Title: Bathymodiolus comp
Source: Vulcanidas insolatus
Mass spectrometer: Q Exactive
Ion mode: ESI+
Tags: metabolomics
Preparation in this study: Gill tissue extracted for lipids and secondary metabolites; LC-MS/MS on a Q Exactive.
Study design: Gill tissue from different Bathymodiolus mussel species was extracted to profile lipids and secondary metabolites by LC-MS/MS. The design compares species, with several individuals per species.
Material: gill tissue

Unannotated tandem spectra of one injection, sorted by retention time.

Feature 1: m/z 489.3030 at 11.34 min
mz        Int.
50.980    1
163.958   1
225.976   1
264.177   1
362.782   4
460.835   1
489.296   100

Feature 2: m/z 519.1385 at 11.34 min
mz        Int.
53.016    3
73.048    5
87.936    2
91.058    27
149.045   7
167.055   53
225.043   5
239.095   14
281.051   12
299.061   100
300.062   15
344.977   18
345.980   4
359.029   7

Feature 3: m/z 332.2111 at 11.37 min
mz        Int.
98.985    29
176.989   3
259.878   4
260.875   12
268.263   12
269.267   28
270.270   100
271.273   10
286.853   4
303.867   7
304.865   16
332.212   44

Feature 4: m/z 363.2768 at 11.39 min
mz        Int.
57.071    3
59.050    3
69.071    2
81.070    3
90.977    2
98.985    4
102.055   3
253.075   6
261.946   3
266.248   78
266.275   3
267.251   2
271.085   3
272.874   4
279.053   2
297.065   20
302.224   100
303.228   7
315.076   3
327.300   3
336.804   12

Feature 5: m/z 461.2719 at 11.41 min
mz        Int.
54.082    2
83.080    1
97.874    1
123.081   2
200.779   1
223.947   3
284.179   2
287.146   2
340.796   3
359.028   11
371.242   2
381.196   9
384.671   2
389.248   4
461.270   100

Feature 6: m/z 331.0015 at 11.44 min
mz        Int.
98.985    16
258.877   3
268.263   15
269.267   100
270.270   11
302.867   3

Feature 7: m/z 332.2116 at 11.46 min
mz        Int.
98.985    29
176.990   3
259.878   4
260.875   13
268.264   12
269.267   27
270.270   100
271.273   9
286.854   4
303.867   6
304.865   16
332.213   42

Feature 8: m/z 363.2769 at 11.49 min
mz        Int.
57.071    3
59.050    3
90.977    5
95.086    2
253.076   3
261.945   5
266.248   70
267.252   2
271.085   3
279.053   7
297.065   20
302.224   100
303.228   5
336.803   10

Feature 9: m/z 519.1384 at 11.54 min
mz        Int.
66.998    11
67.002    7
73.047    4
91.058    30
136.120   2
149.045   15
167.055   37
168.056   3
223.064   4
225.043   4
239.096   12
281.052   11
282.054   2
299.062   100
300.062   11
344.977   28
359.030   12
415.035   4
447.292   3

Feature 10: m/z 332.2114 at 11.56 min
mz        Int.
98.985    26
176.989   3
242.863   2
259.878   5
260.875   14
268.263   12
269.267   28
270.270   100
271.272   9
286.855   4
303.867   5
304.865   17
332.212   48

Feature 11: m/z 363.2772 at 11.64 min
mz        Int.
59.050    4
67.032    10
89.060    2
253.074   7
261.945   2
266.247   73
266.275   3
267.252   3
271.084   2
272.875   3
279.052   3
297.065   22
301.256   2
302.224   100
303.228   8
336.803   10

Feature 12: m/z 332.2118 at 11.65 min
mz        Int.
98.985    30
176.989   3
242.863   2
258.876   2
259.878   4
260.875   13
268.263   12
269.267   27
270.270   100
271.273   9
286.854   3
303.867   5
304.865   16
332.212   43

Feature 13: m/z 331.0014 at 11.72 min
mz        Int.
98.985    16
258.877   3
268.263   14
269.267   100
270.270   10
302.867   4

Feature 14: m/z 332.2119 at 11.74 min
mz        Int.
98.985    32
176.989   3
242.864   2
259.878   4
260.875   14
268.264   11
269.267   28
270.270   100
271.273   11
286.854   4
303.868   6
304.865   16
332.213   48

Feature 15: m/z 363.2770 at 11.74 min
mz        Int.
83.086    2
90.977    2
95.086    2
102.055   3
253.076   7
266.248   62
267.252   3
271.086   3
272.874   2
279.055   7
279.957   3
297.065   25
302.224   100
303.228   7
336.801   11

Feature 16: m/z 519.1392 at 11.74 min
mz        Int.
73.047    5
91.058    29
149.045   13
167.055   48
184.074   3
223.063   3
225.044   3
234.840   3
239.095   12
266.858   3
281.051   11
299.061   100
299.095   4
300.063   14
344.976   30
359.029   10
429.279   3
488.055   3

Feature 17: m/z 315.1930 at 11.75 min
mz        Int.
90.977    3
172.942   7
174.939   5
176.868   8
187.112   3
238.868   16
239.869   2
254.212   33
254.248   29
255.215   3
255.251   3
256.879   100
257.880   15
258.877   4
268.264   3
269.267   17
270.270   3
282.858   25
283.860   4
300.869   86
301.870   16
302.867   10

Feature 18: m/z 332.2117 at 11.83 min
mz        Int.
91.055    2
98.985    35
176.989   3
240.268   3
259.878   5
260.875   14
268.263   12
269.267   31
270.270   100
271.272   11
286.854   4
303.867   6
304.865   19
332.212   52

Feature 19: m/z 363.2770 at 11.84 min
mz        Int.
57.071    3
71.086    2
81.070    2
90.978    2
98.984    2
253.075   8
261.946   3
266.248   73
266.275   3
267.251   3
272.875   2
279.054   8
297.065   20
302.224   100
303.227   7
317.144   3
319.161   2
336.802   12

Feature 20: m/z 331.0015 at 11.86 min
mz        Int.
98.985    17
258.877   3
268.263   14
269.267   100
270.270   11
302.867   4

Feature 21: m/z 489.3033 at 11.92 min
mz        Int.
83.866    1
184.073   2
264.040   2
314.763   1
344.974   1
360.981   1
362.782   3
489.305   100

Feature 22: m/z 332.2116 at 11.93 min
mz        Int.
91.055    2
98.985    30
176.989   3
240.269   2
258.877   2
259.878   4
260.875   14
268.263   13
269.267   30
270.270   100
271.272   10
285.857   2
286.854   5
303.868   7
304.865   19
332.212   54

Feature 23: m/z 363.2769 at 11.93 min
mz        Int.
59.050    4
89.060    2
98.985    2
191.180   2
253.075   2
261.945   7
266.248   76
267.251   7
271.085   4
272.873   3
279.055   2
285.945   3
297.064   20
302.224   100
303.227   7
327.300   2
335.151   2
336.803   11
348.857   3

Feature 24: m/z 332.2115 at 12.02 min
mz        Int.
91.055    2
98.985    33
176.989   3
240.269   3
242.864   2
259.878   5
260.875   16
268.263   11
269.267   27
270.270   100
271.272   9
286.855   5
303.867   6
304.865   19
332.213   54

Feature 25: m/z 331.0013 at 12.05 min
mz        Int.
98.985    18
258.877   4
268.263   15
269.267   100
270.270   11
302.867   4

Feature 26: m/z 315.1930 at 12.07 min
mz        Int.
90.977    4
95.086    3
172.942   6
174.940   5
176.868   7
238.868   13
239.869   3
254.212   34
254.248   28
256.879   100
257.880   16
258.878   4
269.133   3
269.267   15
270.270   3
282.858   28
283.860   5
284.856   2
300.869   87
301.870   16
302.867   11

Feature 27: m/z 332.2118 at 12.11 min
mz        Int.
91.055    3
98.985    28
176.989   2
240.269   3
242.864   3
258.877   2
259.878   5
260.875   18
268.263   12
269.267   27
270.270   100
271.273   10
286.854   5
303.866   6
304.865   19
332.212   57

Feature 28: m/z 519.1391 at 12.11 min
mz        Int.
64.053    3
73.047    7
91.058    32
100.041   3
149.045   16
167.056   36
184.073   4
225.043   5
239.095   5
281.051   11
299.061   100
300.063   4
306.726   4
326.964   3
332.941   3
344.974   21
345.977   3
359.029   7
364.780   3
415.038   5
471.227   3
514.817   4

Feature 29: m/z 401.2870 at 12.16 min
mz        Int.
57.071    1
59.050    1
71.086    1
89.060    1
111.117   1
127.032   6
129.054   1
168.076   7
170.093   1
181.086   3
201.057   2
202.065   1
215.006   1
219.175   2
229.108   1
234.037   1
301.126   3
317.655   1
355.123   1
357.140   15
358.142   1
401.288   100

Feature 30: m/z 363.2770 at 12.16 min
mz        Int.
57.071    2
59.050    3
81.070    2
89.060    3
90.977    2
253.076   3
261.947   3
266.248   67
266.275   3
267.251   3
279.055   6
285.946   3
297.065   15
302.224   100
303.228   6
317.146   3
336.803   10
348.853   2

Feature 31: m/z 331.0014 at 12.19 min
mz        Int.
98.985    18
258.877   5
268.263   15
269.267   100
270.270   11
302.867   5

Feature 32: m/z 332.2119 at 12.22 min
mz        Int.
91.054    4
98.985    35
176.989   3
240.269   3
242.864   4
259.878   6
260.875   16
268.263   11
269.267   27
270.270   100
271.272   9
286.854   5
303.867   7
304.864   19
332.212   56

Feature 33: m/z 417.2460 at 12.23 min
mz        Int.
69.071    3
89.060    2
111.117   4
129.103   1
293.144   2
314.959   2
337.176   4
355.182   2
371.240   4
417.246   100

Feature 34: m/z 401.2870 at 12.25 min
mz        Int.
59.050    1
69.070    1
78.011    1
84.960    1
119.084   1
127.032   5
129.054   1
142.177   1
149.060   1
168.076   8
170.092   1
181.085   2
201.056   1
202.064   3
219.175   3
234.037   1
301.093   1
301.126   4
357.139   13
358.142   1
401.287   100

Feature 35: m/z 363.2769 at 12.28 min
mz        Int.
57.071    4
59.050    3
89.060    3
102.055   3
261.945   3
266.248   70
267.252   2
272.874   4
279.054   6
279.956   2
297.066   18
302.225   100
303.227   4
317.145   2
336.803   12
348.853   2

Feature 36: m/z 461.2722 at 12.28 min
mz        Int.
89.060    2
90.977    2
91.058    2
170.898   1
287.146   3
327.403   1
337.168   2
340.800   2
352.792   3
359.028   10
371.241   2
381.195   8
389.248   6
403.226   3
461.270   100

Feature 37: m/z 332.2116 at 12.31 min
mz        Int.
91.055    3
98.985    36
176.989   3
240.268   4
242.863   3
258.877   2
259.878   6
260.875   16
268.263   12
269.267   31
270.270   100
271.272   10
285.857   2
286.854   5
303.868   5
304.865   20
332.212   63

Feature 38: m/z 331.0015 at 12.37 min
mz        Int.
98.985    18
258.877   4
268.263   16
269.267   100
270.270   10
302.867   5

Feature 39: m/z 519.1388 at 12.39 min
mz        Int.
58.961    2
66.883    10
73.048    8
91.058    27
149.045   14
167.055   42
168.058   2
184.074   2
196.112   2
223.064   2
225.043   4
239.096   5
281.052   10
299.061   100
300.061   8
301.151   2
317.253   2
344.975   29
359.027   11
415.038   3
468.436   2

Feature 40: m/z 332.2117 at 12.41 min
mz        Int.
91.055    4
98.985    41
176.989   3
240.268   3
242.865   2
258.878   2
259.878   5
260.875   18
268.263   10
269.267   30
270.270   100
271.272   9
285.857   2
286.854   6
303.867   7
304.865   19
332.212   60

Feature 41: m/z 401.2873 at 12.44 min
mz        Int.
57.071    1
109.102   1
111.117   1
114.091   1
127.033   6
129.055   1
168.076   6
181.086   4
201.057   1
202.065   4
215.005   1
219.175   3
234.035   1
247.096   1
301.127   3
330.849   1
355.212   1
357.139   15
358.144   1
401.287   100

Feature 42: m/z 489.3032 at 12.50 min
mz        Int.
57.089    1
89.060    2
109.143   1
122.834   1
126.850   1
167.056   1
184.073   2
264.040   2
324.900   1
336.803   2
362.783   2
376.087   1
489.304   100

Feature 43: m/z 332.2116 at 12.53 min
mz        Int.
91.055    3
98.985    35
176.989   3
240.268   4
242.864   3
259.878   6
260.875   19
268.263   12
269.267   26
270.270   100
271.273   9
285.857   2
286.854   6
303.867   6
304.865   20
332.212   64

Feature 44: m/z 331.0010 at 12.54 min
mz        Int.
98.985    19
258.877   4
268.263   15
269.267   100
270.270   10
302.867   5

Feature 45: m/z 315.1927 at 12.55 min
mz        Int.
57.071    3
90.977    3
172.942   5
174.940   4
176.868   7
238.868   17
254.212   35
254.248   29
255.214   3
256.879   100
257.880   13
258.878   3
269.267   15
270.271   3
282.858   30
283.860   3
284.856   3
300.869   86
301.870   14
302.867   10

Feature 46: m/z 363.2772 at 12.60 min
mz        Int.
57.071    3
59.050    2
71.086    3
83.086    3
133.086   2
135.117   3
159.154   2
253.074   4
261.945   4
266.248   70
267.250   3
271.087   3
272.873   3
279.054   4
285.945   2
297.064   22
302.224   100
303.228   10
336.803   11
348.855   3
352.851   2

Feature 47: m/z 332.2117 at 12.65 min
mz        Int.
67.058    3
91.055    4
98.985    36
100.989   2
176.989   4
240.268   3
242.863   3
258.878   2
259.878   7
260.875   20
268.263   12
269.267   28
270.270   100
271.273   10
285.856   2
286.853   7
303.867   8
304.865   24
332.212   64

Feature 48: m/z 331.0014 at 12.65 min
mz        Int.
98.985    21
258.877   4
268.263   14
269.267   100
270.270   10
302.867   5

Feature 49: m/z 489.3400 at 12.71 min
mz        Int.
118.073   3
178.877   2
191.041   3
243.735   3
264.040   6
360.785   3
362.783   4
489.344   100

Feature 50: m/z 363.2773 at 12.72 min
mz        Int.
59.050    3
89.060    3
98.985    3
261.945   3
266.248   63
267.251   4
270.878   2
272.874   4
279.053   4
297.063   15
302.225   100
303.228   4
336.804   11

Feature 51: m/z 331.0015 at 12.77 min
mz        Int.
98.985    24
176.989   2
258.877   4
268.263   15
269.267   100
270.270   10
302.867   5

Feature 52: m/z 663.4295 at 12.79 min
mz        Int.
62.232    2
67.281    16
83.370    2
85.777    2
96.651    2
142.573   3
203.067   2
663.428   100

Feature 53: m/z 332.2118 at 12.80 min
mz        Int.
91.055    4
98.985    41
176.989   4
240.268   4
242.865   3
258.877   2
259.878   8
260.875   19
268.264   11
269.267   28
270.270   100
271.273   9
285.857   2
286.854   7
303.867   6
304.865   24
332.213   67

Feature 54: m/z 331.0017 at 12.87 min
mz        Int.
98.985    24
258.877   4
268.263   15
269.267   100
270.270   11
302.867   5

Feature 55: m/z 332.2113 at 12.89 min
mz        Int.
58.066    2
91.055    5
98.985    37
176.989   3
240.269   5
242.862   3
258.876   3
259.877   7
260.875   23
268.263   12
269.267   30
270.270   100
271.272   10
285.856   2
286.855   7
303.867   9
304.864   27
332.212   69

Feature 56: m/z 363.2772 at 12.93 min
mz        Int.
57.071    2
59.050    3
69.070    3
71.086    3
83.086    4
89.060    2
102.055   2
111.117   2
123.117   3
253.075   3
261.946   4
266.247   76
267.253   4
272.872   4
279.054   5
297.064   29
302.224   100
303.226   4
315.073   2
317.144   4
336.803   17
352.799   2

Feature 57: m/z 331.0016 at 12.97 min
mz        Int.
98.985    26
176.989   2
258.877   4
268.263   15
269.267   100
270.270   10
302.867   6

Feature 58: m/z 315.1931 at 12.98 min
mz        Int.
90.977    4
172.942   3
174.940   5
176.868   9
238.868   17
239.871   3
254.212   30
254.248   23
256.879   100
257.880   16
258.878   3
269.267   12
282.858   28
283.861   3
284.858   2
300.869   95
301.870   17
302.867   8

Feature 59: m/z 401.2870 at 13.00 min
mz        Int.
57.071    1
59.050    1
69.070    1
71.086    1
127.033   4
149.059   1
168.077   5
181.086   3
201.057   1
202.065   2
219.175   3
234.036   1
236.963   1
274.952   1
301.127   3
302.864   1
357.140   16
358.143   1
401.287   100

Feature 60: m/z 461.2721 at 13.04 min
mz        Int.
66.998    3
67.002    11
89.060    2
90.977    2
91.058    2
129.008   1
151.038   2
177.127   1
249.814   2
254.757   2
257.071   1
340.798   2
352.797   2
359.027   9
371.237   2
381.196   8
389.250   2
416.757   3
461.270   100
